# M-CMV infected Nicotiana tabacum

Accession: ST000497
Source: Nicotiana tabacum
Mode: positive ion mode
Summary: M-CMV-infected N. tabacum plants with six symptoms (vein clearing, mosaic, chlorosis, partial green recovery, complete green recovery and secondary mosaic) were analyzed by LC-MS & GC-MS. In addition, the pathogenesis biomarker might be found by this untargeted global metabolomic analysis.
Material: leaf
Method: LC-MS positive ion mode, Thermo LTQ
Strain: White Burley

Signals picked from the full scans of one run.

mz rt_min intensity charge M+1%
428.5 5.52 1.7e4 - -
945.7 5.52 1.7e4 - -
735.7 5.52 1.6e4 - -
603.6 5.52 1.6e4 - -
674.6 5.52 1.6e4 - -
897.7 5.52 1.5e4 1 69
834.9 5.52 1.4e4 - -
411.4 5.52 1.3e4 - -
324.3 5.53 5.7e4 - -
691.7 5.53 5.5e4 1 52
847.9 5.53 4.8e4 1 73
323.5 5.53 4.6e4 - -
534.3 5.53 4.3e4 - -
546.5 5.53 4.2e4 1 50
860.7 5.53 3.3e4 - -
960.6 5.53 3.3e4 1 40
874.8 5.53 2.6e4 - -
916.4 5.53 2.4e4 - -
427.5 5.53 2.3e4 - -
983.8 5.53 1.9e4 - -
551.7 5.53 1.7e4 - -
991.4 5.53 1.5e4 1 97
552.6 5.53 1.1e4 - -
718.4 5.54 4.5e4 - -
672.5 5.54 4.5e4 - -
502.5 5.54 4.3e4 1 38
955.8 5.54 3.9e4 - -
375.5 5.54 3.6e4 - -
458.4 5.54 3.2e4 - -
875.8 5.54 2.8e4 - -
883.8 5.54 2.5e4 - -
680.5 5.54 2.5e4 - -
414.4 5.54 2.4e4 - -
715.8 5.54 2.3e4 - -
463.5 5.54 1.9e4 - -
508.6 5.54 1.6e4 - -
978.9 5.54 1.6e4 - -
419.5 5.54 1.3e4 - -
754.6 5.54 1.2e4 - -
415.5 5.54 1.1e4 - -
228.3 5.54 1.1e4 - -
600.6 5.54 5.9e4 - -
368.6 5.54 5.8e4 - -
838.5 5.54 4.1e4 - -
599.6 5.54 3.3e4 - -
610.4 5.54 3.3e4 - -
684.4 5.54 3.0e4 - -
815.7 5.54 2.9e4 1 57
817.7 5.54 2.5e4 - -
785.7 5.54 2.4e4 - -
985.4 5.54 2.1e4 - -
376.5 5.54 2.1e4 - -
645.7 5.54 2.0e4 - -
841.8 5.54 1.9e4 - -
690.7 5.54 1.7e4 - -
865.4 5.54 1.4e4 - -
129.0 5.54 1.4e4 - -
422.4 5.54 1.4e4 - -
666.5 5.54 1.3e4 - -
922.7 5.54 1.2e4 - -
580.6 5.54 1.2e4 - -
714.7 5.54 1.2e4 - -
998.0 5.54 1.1e4 - -
837.4 5.55 4.4e4 - -
602.5 5.55 4.1e4 - -
626.3 5.55 4.0e4 - -
288.3 5.55 2.8e4 - -
565.6 5.55 2.7e4 - -
631.7 5.55 2.5e4 - -
926.8 5.55 2.1e4 - -
810.4 5.55 2.0e4 - -
172.2 5.55 1.9e4 - -
728.6 5.55 1.8e4 - -
566.7 5.55 1.6e4 - -
949.4 5.55 1.6e4 - -
972.9 5.55 1.5e4 - -
806.9 5.55 1.4e4 - -
733.8 5.55 1.4e4 1 68
567.7 5.55 1.4e4 - -
560.6 5.55 1.2e4 - -
904.8 5.56 5.2e4 - -
928.7 5.56 4.0e4 1 60
352.4 5.56 2.6e4 - -
401.5 5.56 2.2e4 - -
984.4 5.56 1.9e4 - -
399.4 5.56 1.7e4 - -
948.0 5.56 1.5e4 - -
812.1 5.56 1.4e4 - -
979.9 5.56 1.2e4 - -
400.6 5.56 1.2e4 - -
998.7 5.56 1.2e4 - -
739.8 5.56 1.1e4 - -
761.7 5.57 2.6e4 - -
652.8 5.57 2.2e4 - -
810.0 5.57 2.2e4 - -
927.9 5.57 2.1e4 - -
738.0 5.57 1.4e4 - -
790.9 5.57 1.3e4 - -
374.5 5.57 1.3e4 - -
626.0 5.57 2.9e4 - -
609.9 5.57 2.6e4 - -
719.7 5.58 4.2e4 1 50
670.9 5.58 3.2e4 - -
680.9 5.58 3.1e4 - -
914.8 5.58 2.5e4 - -
939.5 5.58 2.0e4 - -
950.8 5.58 1.8e4 - -
925.5 5.58 1.7e4 - -
918.8 5.58 1.6e4 - -
425.6 5.58 1.4e4 - -
738.9 5.58 1.3e4 - -
344.4 5.58 1.3e4 - -
441.5 5.58 1.1e4 - -
627.4 5.59 2.9e4 - -
859.9 5.59 2.2e4 1 76
989.6 5.59 2.1e4 1 95
748.8 5.59 2.0e4 - -
714.0 5.59 1.9e4 - -
611.6 5.59 1.6e4 - -
926.1 5.59 1.6e4 - -
981.2 5.59 1.3e4 - -
886.7 5.59 5.1e4 - -
843.8 5.59 4.8e4 1 55
716.6 5.59 4.3e4 - -
90.9 5.59 3.5e4 - -
892.7 5.59 3.1e4 - -
832.8 5.59 2.9e4 1 62
883.2 5.59 2.8e4 - -
794.6 5.59 2.6e4 - -
850.8 5.59 2.3e4 - -
982.8 5.59 2.2e4 - -
840.6 5.59 2.1e4 - -
919.1 5.59 1.7e4 - -
818.8 5.59 1.3e4 - -
193.2 5.59 1.2e4 - -
348.4 5.59 1.1e4 - -
760.3 5.60 3.6e4 1 69
329.4 5.60 3.2e4 - -
915.7 5.60 2.4e4 - -
644.8 5.60 2.2e4 - -
605.8 5.60 2.2e4 - -
953.9 5.60 2.0e4 - -
730.7 5.60 1.7e4 - -
612.4 5.60 1.7e4 - -
922.0 5.60 1.5e4 - -
255.3 5.60 1.4e4 - -
717.7 5.61 5.7e4 1 41
544.5 5.61 3.9e4 - -
337.4 5.61 2.4e4 - -
942.8 5.61 1.4e4 - -
999.6 5.61 1.3e4 - -
482.5 5.61 1.1e4 - -
910.8 5.62 6.3e4 - -
308.0 5.62 5.5e4 - -
863.7 5.62 4.5e4 1 60
512.6 5.62 3.9e4 - -
628.2 5.62 3.8e4 - -
606.6 5.62 2.9e4 1 43
852.0 5.62 2.9e4 - -
468.6 5.62 2.6e4 1 41
313.4 5.62 2.1e4 - -
764.0 5.62 2.0e4 - -
789.9 5.62 1.8e4 - -
808.8 5.62 1.5e4 - -
160.3 5.62 1.4e4 - -
981.7 5.62 1.3e4 - -
870.8 5.62 1.3e4 - -
613.4 5.62 1.3e4 - -
913.6 5.62 6.2e4 - -
865.6 5.62 6.0e4 1 65
424.5 5.62 2.5e4 - -
429.5 5.62 2.4e4 1 44
849.9 5.62 2.2e4 - -
892.0 5.62 2.0e4 - -
291.2 5.62 2.0e4 - -
693.8 5.62 1.9e4 - -
385.5 5.62 1.9e4 - -
823.8 5.62 1.3e4 - -
629.7 5.62 1.1e4 - -
473.7 5.62 1.1e4 - -
292.3 5.63 4.3e4 1 18
991.8 5.63 3.8e4 1 75
336.4 5.63 3.6e4 - -
380.4 5.63 3.4e4 - -
664.4 5.63 3.1e4 - -
860.6 5.63 3.0e4 - -
476.6 5.63 2.7e4 - -
341.5 5.63 1.9e4 - -
885.1 5.63 1.8e4 - -
297.3 5.63 1.7e4 - -
541.5 5.63 1.5e4 - -
948.6 5.63 1.3e4 - -
842.9 5.63 1.3e4 - -
798.6 5.64 3.8e4 - -
330.3 5.64 2.3e4 - -
663.3 5.64 2.0e4 - -
335.4 5.64 1.2e4 - -
782.6 5.65 3.1e4 - -
989.8 5.65 2.1e4 1 74
351.4 5.65 2.0e4 - -
